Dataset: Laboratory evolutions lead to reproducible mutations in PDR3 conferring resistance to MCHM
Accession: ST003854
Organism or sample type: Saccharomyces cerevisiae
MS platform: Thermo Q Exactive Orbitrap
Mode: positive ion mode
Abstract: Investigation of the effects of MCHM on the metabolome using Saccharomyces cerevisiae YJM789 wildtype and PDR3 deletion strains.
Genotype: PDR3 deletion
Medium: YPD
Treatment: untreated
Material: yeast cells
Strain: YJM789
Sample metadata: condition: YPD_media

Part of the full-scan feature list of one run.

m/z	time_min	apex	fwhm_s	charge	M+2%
129.536	2.94	7.3e5	13	-	-
383.486	2.94	5.7e5	4	-	-
256.159	2.94	4.3e5	3	-	-
345.165	2.94	4.0e5	3	-	-
349.172	2.94	4.0e5	8	-	-
181.606	2.94	3.8e5	9	-	-
359.522	2.94	3.5e5	10	-	-
182.979	2.94	3.1e5	9	-	-
206.477	2.94	2.7e5	19	-	-
378.162	2.94	2.2e5	5	-	-
329.918	2.94	2.1e5	7	-	-
589.794	2.95	1.7e6	4	2	-
109.525	2.95	1.3e6	11	-	-
279.648	2.95	9.5e5	3	-	-
512.247	2.95	7.2e5	3	-	-
335.156	2.95	6.5e5	4	-	-
99.013	2.95	6.3e5	13	-	-
214.779	2.95	4.8e5	3	-	-
248.148	2.95	4.2e5	14	-	-
415.704	2.95	4.0e5	6	-	-
182.977	2.95	3.4e5	12	-	-
431.189	2.95	3.4e5	4	-	-
137.988	2.95	3.3e5	12	-	-
266.640	2.95	3.2e5	5	-	-
154.984	2.95	2.8e5	11	-	-
199.009	2.95	2.6e5	21	-	-
199.976	2.95	2.3e5	18	-	-
159.009	2.95	2.3e5	10	-	-
86.061	2.95	2.1e5	26	-	-
188.458	2.95	2.1e5	9	-	-
112.038	2.95	2.0e5	12	-	-
161.092	2.95	1.9e5	3	-	-
117.103	2.95	1.3e5	10	-	-
383.696	2.97	2.0e6	4	2	-
718.825	2.97	1.4e6	4	2	-
88.510	2.97	1.4e6	18	-	-
504.250	2.97	1.4e6	4	2	-
329.164	2.97	1.2e6	4	-	-
404.670	2.97	1.1e6	4	2	-
497.525	2.97	7.4e5	3	3	-
308.159	2.97	6.3e5	4	-	-
373.396	2.97	6.3e5	3	-	-
264.968	2.97	5.2e5	23	-	-
192.585	2.97	4.8e5	3	-	-
523.232	2.97	4.2e5	4	-	-
159.969	2.97	3.7e5	21	-	-
314.159	2.97	3.6e5	4	-	-
282.911	2.97	3.4e5	14	-	-
193.930	2.97	3.1e5	22	-	-
127.039	2.97	1.8e5	10	-	-
208.971	2.97	1.7e5	8	-	-
157.080	2.97	1.6e5	6	-	-
355.983	2.97	1.5e5	7	-	-
332.331	2.97	1.3e5	9	-	-
90.508	2.98	2.3e6	4	-	-
234.957	2.98	2.2e6	23	-	-
110.017	2.98	1.8e6	9	-	-
138.495	2.98	1.7e6	23	-	-
558.750	2.98	1.6e6	4	2	-
378.188	2.98	1.4e6	4	2	-
347.157	2.98	1.0e6	3	-	-
77.999	2.98	9.0e5	22	-	-
118.526	2.98	5.0e5	24	-	-
288.635	2.98	4.8e5	3	-	-
170.985	2.98	4.7e5	13	-	-
184.990	2.98	2.1e5	10	-	-
154.997	2.98	2.0e5	9	-	-
215.980	2.98	1.9e5	6	-	-
167.982	2.98	1.6e5	15	-	-
123.081	2.98	1.6e5	9	-	-
365.180	2.99	1.2e6	3	-	-
495.580	2.99	1.1e6	4	3	-
227.983	2.99	1.0e6	67	-	-
234.948	2.99	1.0e6	14	-	-
472.228	2.99	6.8e5	4	-	-
514.742	2.99	5.8e5	5	-	-
225.016	2.99	4.8e5	14	-	-
213.983	2.99	4.5e5	22	-	-
117.028	2.99	4.4e5	22	-	-
377.660	2.99	4.1e5	4	-	-
423.492	2.99	4.1e5	3	-	-
194.022	2.99	3.9e5	12	-	-
89.504	2.99	3.8e5	8	-	-
296.140	2.99	2.9e5	3	-	-
209.946	2.99	2.9e5	16	-	-
569.275	2.99	2.7e5	3	-	-
200.974	2.99	2.0e5	10	-	-
202.995	2.99	1.9e5	6	-	-
174.592	2.99	1.5e5	4	-	-
232.961	2.99	1.3e5	8	-	-
607.774	3.01	9.4e5	3	2	-
459.712	3.01	8.5e5	4	-	-
423.702	3.01	6.6e5	3	-	-
275.974	3.01	6.0e5	14	-	-
153.501	3.01	4.9e5	14	-	-
174.954	3.01	2.4e5	19	-	-
189.597	3.01	2.3e5	3	-	-
474.700	3.01	1.9e5	5	-	-
200.985	3.01	1.6e5	8	-	-
142.962	3.01	1.5e5	4	-	-
